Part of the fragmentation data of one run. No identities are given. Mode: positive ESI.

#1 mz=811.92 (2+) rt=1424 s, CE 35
736.74 / 100.0
737.45 / 83.0
680.18 / 76.6
680.96 / 53.7
723.04 / 33.3
1165.51 / 28.9
788.56 / 27.7
666.21 / 23.5
666.92 / 19.6
1166.46 / 17.4
1164.61 / 16.1
1222.41 / 15.3
794.09 / 14.7
1066.44 / 14.3
1223.52 / 10.9
728.46 / 8.9
995.30 / 6.7
1221.65 / 6.4
1067.46 / 6.3
308.20 / 6.1
793.13 / 5.6
1065.32 / 5.3
727.73 / 4.8
789.40 / 4.5
723.99 / 4.2
1167.40 / 4.2
671.55 / 4.0
996.34 / 3.8

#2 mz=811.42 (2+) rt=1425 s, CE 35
736.59 / 100.0
680.05 / 63.5
666.15 / 21.2
722.61 / 17.1
737.41 / 16.9
1164.47 / 16.8
1165.47 / 15.6
680.95 / 15.3
788.03 / 13.5
1221.48 / 10.2
1065.40 / 9.7
1222.41 / 8.2
1066.44 / 7.1
727.66 / 6.8
793.12 / 5.8
1166.42 / 5.4
788.97 / 5.2
723.59 / 5.1
994.36 / 4.9
666.94 / 4.7
793.76 / 4.0
308.23 / 3.8
995.39 / 3.1
1223.48 / 3.0
728.40 / 2.8
794.49 / 2.2
671.14 / 2.1
538.19 / 2.0

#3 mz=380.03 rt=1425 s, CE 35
311.94 / 100.0
311.14 / 27.7
310.07 / 7.8

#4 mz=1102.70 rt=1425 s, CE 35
666.29 / 100.0
665.25 / 79.8
1084.54 / 38.9
648.30 / 28.4
486.23 / 22.1
1044.37 / 20.0
485.30 / 17.8
647.23 / 17.8
608.28 / 14.4
891.86 / 10.2
607.29 / 10.1
1083.55 / 8.8
339.11 / 8.8
487.25 / 8.1
664.65 / 7.6
989.15 / 7.5
971.40 / 7.1
892.57 / 6.5
893.28 / 5.8
340.21 / 4.7
874.52 / 4.1
834.50 / 4.0
1074.41 / 3.9
504.18 / 3.8
632.26 / 3.6
1043.31 / 3.5
391.29 / 3.4
372.27 / 3.3

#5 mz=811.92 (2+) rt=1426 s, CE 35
736.73 / 100.0
680.19 / 77.7
737.34 / 50.2
680.95 / 41.5
666.25 / 30.3
1165.45 / 26.5
722.77 / 16.4
1166.38 / 16.2
737.97 / 15.3
723.52 / 14.4
666.99 / 14.3
788.99 / 14.2
1222.52 / 13.9
788.29 / 12.7
793.60 / 10.6
1164.49 / 9.9
1066.39 / 9.7
728.07 / 9.5
1223.53 / 8.5
1065.36 / 7.5
1067.45 / 5.2
995.42 / 5.1
794.24 / 4.4
308.13 / 4.2
1221.39 / 4.0
671.82 / 3.9
996.48 / 3.7
1167.32 / 3.1

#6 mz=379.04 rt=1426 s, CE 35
310.95 / 100.0
309.97 / 68.8

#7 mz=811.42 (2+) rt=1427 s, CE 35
736.63 / 100.0
680.12 / 78.9
737.39 / 29.0
666.16 / 20.9
1165.41 / 20.6
723.10 / 14.8
681.08 / 14.7
788.23 / 14.3
1222.44 / 13.1
1164.36 / 10.8
1166.40 / 7.6
666.85 / 7.3
1065.36 / 7.1
722.43 / 7.0
727.87 / 6.7
1221.42 / 6.6
1066.49 / 5.9
788.90 / 5.2
793.02 / 5.0
1223.51 / 4.4
995.33 / 4.3
308.28 / 3.6
793.84 / 3.6
994.34 / 3.5
657.28 / 2.7
533.57 / 2.6
671.25 / 2.4
1067.48 / 2.2

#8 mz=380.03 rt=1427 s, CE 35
311.95 / 100.0
311.19 / 21.7
309.99 / 4.8

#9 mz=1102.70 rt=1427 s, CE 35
666.19 / 100.0
665.20 / 63.1
1084.47 / 34.9
648.32 / 29.3
1044.40 / 26.8
486.26 / 25.5
485.34 / 17.5
647.22 / 16.1
607.18 / 11.2
608.43 / 9.5
487.32 / 9.1
893.18 / 7.9
989.41 / 7.3
971.54 / 6.2
892.42 / 5.8
1043.66 / 5.2
504.25 / 5.1
339.02 / 4.7
599.36 / 4.5
891.66 / 4.5
860.38 / 4.1
598.31 / 3.9
514.34 / 3.8
340.03 / 3.7
632.20 / 3.5
372.19 / 3.3
632.94 / 3.0
391.29 / 2.9

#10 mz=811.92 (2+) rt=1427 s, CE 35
737.38 / 100.0
680.94 / 56.7
736.66 / 45.5
680.17 / 43.4
1165.49 / 19.5
666.97 / 18.7
1166.51 / 18.5
723.47 / 16.9
666.23 / 15.7
789.03 / 14.6
1223.46 / 10.5
1066.40 / 9.4
1164.46 / 8.8
1222.48 / 8.4
793.71 / 7.8
722.73 / 7.5
728.59 / 7.4
1067.36 / 6.3
788.31 / 5.4
794.47 / 5.2
1221.52 / 4.8
1167.53 / 4.5
1065.49 / 4.5
995.44 / 4.0
308.19 / 3.5
996.31 / 3.3
682.17 / 3.2
994.48 / 3.1

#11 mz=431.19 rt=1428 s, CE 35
413.15 / 100.0
332.38 / 25.7
414.08 / 16.5
280.19 / 16.0
279.16 / 14.9
377.11 / 14.2
314.46 / 12.6
342.74 / 12.3
315.33 / 11.4
341.02 / 9.9
330.95 / 9.6
400.28 / 9.2
395.25 / 9.1
291.13 / 8.7
189.43 / 8.6
351.51 / 8.5
327.16 / 8.4
269.07 / 8.4
334.54 / 7.8
313.29 / 7.8
202.12 / 7.3
223.98 / 6.9
200.48 / 6.8
397.32 / 6.2
304.22 / 6.1
176.09 / 6.0
381.16 / 6.0
309.04 / 5.7

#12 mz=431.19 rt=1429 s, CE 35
413.04 / 100.0
332.33 / 29.6
395.27 / 25.2
269.09 / 24.5
251.25 / 20.1
387.22 / 19.1
259.35 / 19.0
248.30 / 17.3
315.11 / 16.8
359.21 / 14.6
328.86 / 14.5
368.03 / 13.7
314.40 / 12.8
358.37 / 12.3
346.78 / 11.7
293.11 / 10.4
303.50 / 9.9
414.06 / 9.1
268.13 / 9.1
175.15 / 8.6
298.31 / 8.2
245.23 / 8.0
247.05 / 7.1
233.20 / 6.4
282.20 / 6.4
341.01 / 6.4
321.27 / 6.0
333.41 / 5.8

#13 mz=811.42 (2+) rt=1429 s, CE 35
736.57 / 100.0
680.42 / 40.5
679.75 / 29.2
722.62 / 19.4
737.46 / 17.3
1164.47 / 15.9
666.49 / 15.6
1165.42 / 15.0
665.77 / 13.4
788.51 / 12.0
1221.52 / 10.2
1065.35 / 9.0
1222.46 / 9.0
787.80 / 7.8
727.64 / 7.7
1066.38 / 6.9
793.11 / 6.1
1166.45 / 4.8
723.46 / 4.3
994.44 / 3.6
995.38 / 3.5
681.48 / 2.9
671.31 / 2.9
793.87 / 2.8
1223.45 / 2.6
728.45 / 2.6
308.28 / 2.4
657.39 / 2.2

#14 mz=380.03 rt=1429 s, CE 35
312.01 / 100.0
311.19 / 36.8
310.14 / 10.2

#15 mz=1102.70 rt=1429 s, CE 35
666.23 / 100.0
665.18 / 56.1
1084.65 / 39.2
1044.44 / 26.5
647.32 / 25.2
648.35 / 23.8
486.18 / 18.6
485.24 / 16.1
607.21 / 11.7
608.18 / 9.7
487.23 / 9.2
339.11 / 7.8
893.49 / 6.9
989.42 / 6.9
971.58 / 6.4
1074.54 / 5.5
892.58 / 5.5
505.13 / 5.4
536.36 / 5.3
1083.94 / 4.9
891.82 / 4.6
504.21 / 4.6
633.25 / 4.4
638.46 / 4.3
834.09 / 4.0
835.31 / 3.7
357.28 / 3.7
340.24 / 3.6

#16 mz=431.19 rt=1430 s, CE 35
413.23 / 100.0
268.79 / 42.3
332.57 / 38.7
412.24 / 29.9
387.16 / 28.4
373.17 / 27.4
297.49 / 22.1
395.28 / 20.7
402.24 / 18.9
251.33 / 18.0
400.67 / 17.4
285.34 / 16.9
315.14 / 15.3
319.20 / 15.2
355.35 / 13.4
350.80 / 13.4
256.44 / 13.0
394.59 / 12.0
201.08 / 11.7
295.24 / 11.6
242.86 / 11.6
279.12 / 11.5
359.09 / 11.3
414.30 / 11.1
233.36 / 10.2
275.32 / 9.3
299.38 / 8.7
209.00 / 8.3

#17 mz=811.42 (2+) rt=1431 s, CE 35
736.53 / 100.0
680.42 / 44.6
679.79 / 31.8
737.38 / 20.5
1164.41 / 19.7
788.17 / 17.8
666.51 / 16.2
1165.48 / 14.7
665.79 / 13.0
723.02 / 10.9
1222.46 / 8.7
1065.40 / 8.3
1221.39 / 8.0
793.15 / 7.9
727.59 / 6.1
722.27 / 5.8
793.92 / 5.8
1066.47 / 5.7
994.32 / 4.2
728.29 / 3.7
1166.51 / 3.3
1223.41 / 2.9
995.48 / 2.8
788.97 / 2.4
421.16 / 2.3
657.56 / 2.3
714.49 / 2.3
308.23 / 2.2

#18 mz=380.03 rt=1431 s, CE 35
311.94 / 100.0
310.99 / 30.6
310.04 / 9.8

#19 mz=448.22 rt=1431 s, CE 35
251.00 / 100.0
268.63 / 62.7
430.24 / 59.5
195.11 / 49.4
233.15 / 49.4
412.62 / 41.1
236.19 / 36.6
163.35 / 28.7
413.41 / 16.7
173.36 / 15.1
402.25 / 13.7
143.11 / 12.0
215.30 / 11.7
419.40 / 11.5
285.00 / 11.5
267.86 / 9.1
345.37 / 8.2
302.38 / 8.0
282.14 / 6.2
386.28 / 6.0
269.34 / 5.9
307.81 / 5.5
180.96 / 5.5
394.93 / 5.3
286.34 / 4.9
151.05 / 4.9
191.23 / 4.1
407.04 / 3.9

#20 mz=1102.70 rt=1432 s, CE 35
666.23 / 100.0
665.26 / 86.3
1084.46 / 35.4
648.23 / 31.1
1044.30 / 27.3
647.27 / 26.7
486.31 / 24.3
485.31 / 22.8
339.25 / 11.3
487.27 / 9.6
607.31 / 8.9
1043.64 / 8.8
608.31 / 7.7
391.19 / 7.2
893.13 / 7.2
892.37 / 6.6
746.20 / 6.5
504.27 / 6.4
989.38 / 5.2
1083.33 / 4.3
891.32 / 4.3
536.38 / 4.1
514.04 / 4.1
372.22 / 4.1
971.34 / 3.5
456.16 / 3.3
1074.47 / 3.1
620.18 / 2.9

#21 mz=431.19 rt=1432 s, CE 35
413.20 / 100.0
421.60 / 48.3
387.19 / 32.5
329.39 / 31.7
377.12 / 26.9
333.36 / 14.6
395.23 / 14.1
313.24 / 13.2
311.11 / 12.7
250.99 / 11.3
273.18 / 10.9
208.16 / 10.9
291.32 / 10.4
237.20 / 8.9
269.08 / 8.5
367.13 / 8.4
320.76 / 7.1
211.30 / 7.0
145.26 / 6.1
167.22 / 6.1
385.07 / 5.1
316.37 / 5.1

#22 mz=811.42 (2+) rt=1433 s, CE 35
736.63 / 100.0
680.45 / 42.7
679.72 / 28.9
1165.48 / 18.5
737.42 / 17.5
1164.45 / 17.0
722.99 / 14.0
666.51 / 13.2
788.10 / 13.1
665.80 / 9.1
793.11 / 8.9
1221.52 / 8.5
1222.44 / 8.5
1065.36 / 7.8
722.34 / 7.3
727.95 / 5.8
1066.37 / 5.5
793.92 / 4.8
681.42 / 4.4
1166.51 / 4.3
308.20 / 4.0
994.38 / 3.9
788.88 / 3.1
1067.55 / 3.0
995.40 / 2.8
671.37 / 2.7
1359.52 / 2.7
780.20 / 2.6

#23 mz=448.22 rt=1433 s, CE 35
251.03 / 100.0
429.92 / 38.2
195.13 / 35.7
233.02 / 31.8
268.94 / 27.6
163.18 / 22.6
431.12 / 21.7
425.61 / 21.6
268.32 / 20.1
236.35 / 19.0
413.22 / 15.1
285.27 / 12.0
299.37 / 10.7
380.15 / 10.5
421.34 / 8.3
433.21 / 7.3
387.68 / 7.1
293.98 / 7.1
145.20 / 7.0
321.35 / 6.6
319.32 / 5.8
383.68 / 5.1
159.49 / 5.0
177.35 / 4.7
240.17 / 4.2
386.15 / 4.0
237.21 / 3.6
138.99 / 3.6

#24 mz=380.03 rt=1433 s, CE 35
311.97 / 100.0
311.20 / 45.1
310.15 / 13.2

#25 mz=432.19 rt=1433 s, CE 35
414.30 / 100.0
358.04 / 59.0
288.33 / 51.8
387.88 / 50.1
324.03 / 44.4
269.02 / 43.6
404.10 / 32.3
333.32 / 32.1
415.26 / 29.7
299.96 / 27.1
286.31 / 27.1
341.63 / 24.8
154.44 / 19.2
280.44 / 19.0
209.15 / 17.1
396.17 / 17.0
375.35 / 15.8
383.07 / 15.8
317.44 / 14.7
211.18 / 13.3
397.17 / 11.5
390.21 / 11.4
386.83 / 10.2
128.20 / 8.8
368.47 / 8.4
370.34 / 8.2
135.10 / 8.2
191.07 / 8.2

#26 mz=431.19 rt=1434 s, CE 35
413.48 / 100.0
311.42 / 43.5
412.14 / 41.6
227.29 / 26.9
359.24 / 26.9
422.00 / 26.4
183.20 / 25.5
376.28 / 18.2
277.26 / 17.0
423.22 / 16.6
177.27 / 16.4
273.88 / 14.4
407.72 / 13.4
318.84 / 12.5
344.04 / 10.0
329.22 / 9.1
325.13 / 7.8
163.41 / 7.7
394.98 / 7.7
262.87 / 7.6
249.99 / 7.3
345.08 / 6.2
414.32 / 4.7
205.30 / 4.3
217.30 / 3.3

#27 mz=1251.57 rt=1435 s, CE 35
645.22 / 100.0
1211.51 / 69.9
1163.12 / 66.0

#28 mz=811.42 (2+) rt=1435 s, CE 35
737.06 / 100.0
680.42 / 66.0
736.23 / 61.9
679.75 / 50.0
666.10 / 28.5
1164.50 / 26.9
722.60 / 25.0
1165.47 / 23.7
788.59 / 17.5
1221.42 / 13.2
793.18 / 12.1
787.81 / 10.2
1065.40 / 10.2
1066.51 / 9.9
1222.49 / 9.2
727.64 / 9.1
666.89 / 8.2
1166.40 / 6.4
723.55 / 6.2
994.39 / 5.6
308.17 / 4.9
728.45 / 4.7
793.87 / 4.6
1223.53 / 4.1
671.53 / 3.9
995.49 / 3.8
794.49 / 3.2
538.24 / 3.0

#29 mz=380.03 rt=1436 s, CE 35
312.00 / 100.0
311.17 / 31.4
310.14 / 8.3

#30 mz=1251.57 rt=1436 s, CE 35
969.43 / 100.0
400.48 / 36.6
877.07 / 19.9

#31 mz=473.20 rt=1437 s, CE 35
225.07 / 100.0
455.16 / 81.5
437.20 / 80.4
207.17 / 67.8
149.20 / 17.1
411.38 / 16.7
167.00 / 16.0
419.22 / 15.4
249.04 / 14.2
391.30 / 13.6
409.37 / 12.0
201.29 / 11.4
156.34 / 9.7
205.22 / 9.5
183.27 / 9.3
327.42 / 7.3
427.27 / 6.8
179.11 / 6.4
279.32 / 5.7
362.90 / 5.5
393.04 / 5.4
189.32 / 5.2
393.71 / 5.0
454.46 / 4.6
297.21 / 4.5
163.21 / 4.5
458.86 / 4.5
177.26 / 4.4

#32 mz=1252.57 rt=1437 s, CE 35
970.36 / 100.0
1155.57 / 63.5
560.31 / 58.9

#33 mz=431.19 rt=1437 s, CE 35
412.80 / 100.0
301.90 / 26.6
395.30 / 22.1
414.18 / 19.9
389.53 / 19.3
211.23 / 16.8
269.20 / 15.5
414.94 / 14.5
349.03 / 13.3
251.30 / 12.3
403.39 / 12.2
261.38 / 11.2
288.24 / 10.9
343.27 / 10.6
163.20 / 9.6
145.22 / 8.5
215.16 / 7.2
213.14 / 7.1
310.30 / 6.6
384.70 / 6.2
243.47 / 6.0
203.21 / 5.6
308.24 / 5.4
252.02 / 4.3
385.45 / 4.3
207.40 / 4.3
396.23 / 4.0
386.07 / 3.3

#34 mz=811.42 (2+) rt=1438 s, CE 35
737.01 / 100.0
680.46 / 71.7
736.22 / 55.1
679.73 / 42.9
666.11 / 30.7
1164.46 / 25.3
788.19 / 25.1
1165.50 / 18.1
723.08 / 17.8
1221.47 / 13.0
722.36 / 12.7
1222.48 / 10.6
1065.34 / 9.4
793.19 / 9.3
1166.48 / 8.4
1066.42 / 7.6
794.09 / 7.4
728.03 / 7.2
994.40 / 5.7
995.37 / 4.6
1223.49 / 4.5
666.93 / 4.5
308.22 / 4.3
789.11 / 4.0
681.43 / 3.6
671.90 / 3.1
658.01 / 2.9
439.24 / 2.7

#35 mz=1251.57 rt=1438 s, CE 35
1119.09 / 100.0
1201.30 / 68.3
1072.34 / 53.0
812.11 / 37.2
957.65 / 37.2

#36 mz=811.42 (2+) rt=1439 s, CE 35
736.56 / 100.0
680.46 / 51.1
679.75 / 36.9
1164.51 / 25.4
666.03 / 25.2
737.41 / 20.2
1165.45 / 16.0
723.14 / 11.8
1221.53 / 11.6
722.33 / 11.4
788.50 / 10.8
787.78 / 9.8
1222.54 / 9.7
1065.38 / 8.7
1066.37 / 7.7
727.62 / 7.7
793.39 / 5.2
994.37 / 5.2
1166.40 / 4.8
794.12 / 4.2
666.97 / 4.0
308.25 / 3.7
671.58 / 3.7
995.50 / 3.5
792.67 / 3.3
728.52 / 3.0
456.28 / 2.5
681.39 / 2.5

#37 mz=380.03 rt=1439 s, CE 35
311.98 / 100.0
311.00 / 28.0
310.01 / 6.7

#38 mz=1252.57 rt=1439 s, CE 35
507.43 / 100.0
601.19 / 80.1

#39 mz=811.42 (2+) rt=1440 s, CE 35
736.59 / 100.0
680.05 / 64.3
722.63 / 20.9
1164.43 / 20.6
737.45 / 15.1
1165.51 / 13.8
666.49 / 13.1
680.96 / 10.8
1221.49 / 10.3
788.57 / 10.1
1065.47 / 9.0
793.53 / 8.8
665.71 / 8.7
787.80 / 8.1
1222.46 / 6.7
727.88 / 6.3
1066.50 / 6.3
1166.48 / 3.8
994.38 / 3.8
995.34 / 3.6
792.72 / 3.1
723.59 / 3.0
308.24 / 2.7
439.19 / 2.4
456.19 / 2.3
780.17 / 2.0
538.20 / 2.0

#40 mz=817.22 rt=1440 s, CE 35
347.06 / 100.0
309.12 / 69.0
743.71 / 68.9
686.79 / 47.0
798.33 / 20.2
389.14 / 18.8
440.17 / 17.7
672.88 / 17.1
652.53 / 16.9
515.24 / 15.4
557.38 / 12.4
509.16 / 12.4
704.20 / 10.3
799.22 / 9.8
332.25 / 9.7
368.86 / 9.6
346.22 / 9.3
694.47 / 8.8
737.60 / 8.4
401.04 / 7.8
783.87 / 7.8
736.32 / 7.6
316.91 / 7.3
601.02 / 6.8
493.00 / 6.6
537.29 / 6.6
738.46 / 6.6
660.22 / 6.3

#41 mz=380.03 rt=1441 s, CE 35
311.97 / 100.0
310.97 / 27.1
309.98 / 8.1

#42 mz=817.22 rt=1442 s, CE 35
347.19 / 100.0
309.13 / 37.4
332.15 / 16.3
743.75 / 13.4
729.56 / 11.5
794.64 / 10.3
686.85 / 10.3
508.83 / 6.8
766.87 / 6.6
389.11 / 6.3
666.10 / 6.0
688.87 / 5.9
677.70 / 5.8
793.56 / 5.5
672.80 / 5.0
466.75 / 4.8
770.90 / 4.4
799.12 / 4.4
679.86 / 4.0
291.17 / 3.9
762.67 / 3.9
650.56 / 3.8
317.24 / 3.6
734.52 / 3.5
641.24 / 3.0
671.47 / 2.9
723.44 / 2.7
294.08 / 2.7

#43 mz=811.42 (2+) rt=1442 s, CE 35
736.57 / 100.0
680.08 / 64.3
737.43 / 23.9
1165.47 / 19.2
666.54 / 16.7
1164.47 / 16.3
788.13 / 13.4
680.90 / 13.0
722.46 / 10.9
723.14 / 10.7
665.79 / 10.7
1222.44 / 9.1
1066.40 / 8.0
1221.50 / 7.7
1065.32 / 7.6
793.47 / 6.0
1166.39 / 5.6
788.82 / 4.8
727.93 / 4.2
1223.57 / 3.8
308.25 / 3.4
994.33 / 3.2
995.48 / 3.1
780.30 / 2.7
456.21 / 2.5
794.32 / 2.2

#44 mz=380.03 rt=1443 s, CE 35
312.00 / 100.0
311.20 / 46.0
310.16 / 13.9

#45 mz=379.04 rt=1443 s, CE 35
310.97 / 100.0
310.01 / 63.3

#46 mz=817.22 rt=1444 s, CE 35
347.18 / 100.0
309.02 / 42.9
332.15 / 31.8
743.42 / 19.4
686.25 / 19.1
535.12 / 12.9
789.49 / 10.6
315.25 / 9.8
494.32 / 9.5
761.11 / 8.6
742.72 / 8.6
784.62 / 8.2
422.15 / 8.1
618.53 / 8.0
490.66 / 7.5
794.86 / 7.0
389.02 / 6.5
798.20 / 6.5
640.24 / 5.9
673.06 / 5.1
291.05 / 5.0
637.00 / 4.9
677.31 / 4.7
491.29 / 4.7
301.12 / 4.5
777.87 / 4.4
595.30 / 4.0
294.11 / 3.8

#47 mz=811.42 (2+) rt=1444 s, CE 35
680.06 / 100.0
737.05 / 93.5
736.27 / 61.4
666.05 / 32.2
1164.42 / 29.4
722.59 / 23.0
788.09 / 20.5
1165.44 / 19.4
680.94 / 17.5
1221.46 / 14.7
1222.51 / 12.7
1065.41 / 10.3
727.68 / 9.4
1066.46 / 8.4
994.37 / 7.0
793.03 / 6.8
723.41 / 6.6
666.94 / 6.5
788.85 / 6.2
793.90 / 6.1
1166.41 / 5.9
308.23 / 4.4
995.38 / 4.1
1223.52 / 4.0
728.33 / 3.7
780.31 / 3.4
671.47 / 3.3
611.61 / 2.6

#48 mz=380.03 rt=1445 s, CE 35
311.93 / 100.0
311.01 / 23.3
309.97 / 6.4

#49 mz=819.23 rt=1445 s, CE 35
786.82 / 100.0
736.47 / 91.8
777.96 / 80.5
786.21 / 54.5
680.59 / 53.7
679.72 / 52.9
755.50 / 45.9
744.35 / 39.8
666.05 / 36.4
787.49 / 29.7
801.53 / 28.3
722.31 / 28.1
745.20 / 26.9
730.31 / 24.9
687.77 / 23.7
737.37 / 23.6
804.95 / 16.4
673.67 / 16.1
798.85 / 15.0
778.86 / 13.0
347.24 / 13.0
800.31 / 11.9
408.42 / 9.4
688.52 / 9.0
277.85 / 8.1
735.48 / 7.8
538.08 / 7.3
699.03 / 7.3

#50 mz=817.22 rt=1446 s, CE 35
347.25 / 100.0
309.15 / 20.1
346.58 / 15.4
743.27 / 15.3
331.97 / 11.9
755.15 / 8.9
686.99 / 6.0
729.89 / 5.1
654.16 / 5.1
799.15 / 4.7
734.39 / 4.6
742.22 / 3.9
728.54 / 3.8
778.14 / 3.7
672.89 / 3.3
490.27 / 3.2
677.10 / 3.1
693.56 / 2.9
509.09 / 2.7
317.23 / 2.7
498.23 / 2.7
361.14 / 2.5
681.08 / 2.4
382.28 / 2.2
440.23 / 2.2
795.00 / 2.1
764.15 / 2.0

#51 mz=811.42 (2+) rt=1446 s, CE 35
736.53 / 100.0
680.04 / 65.0
666.03 / 22.7
722.63 / 18.9
1164.40 / 17.9
737.53 / 16.3
788.15 / 15.7
1165.39 / 14.2
680.93 / 10.7
1221.45 / 10.0
1065.40 / 9.7
793.54 / 7.7
1222.45 / 7.4
1066.42 / 6.2
727.74 / 5.2
1166.51 / 4.7
666.85 / 4.5
994.37 / 3.9
723.48 / 3.0
1223.56 / 2.8
995.36 / 2.5
671.43 / 2.5
308.30 / 2.4
789.02 / 2.3
728.57 / 2.1

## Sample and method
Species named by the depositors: Spinacia oleracea
Instrument: LTQ-FT (Thermo Fisher Scientific)
Sample: cultivar: Wasesaradaakari; tissue: leaf; treatment: UV cut film; organism: Spinacia oleracea
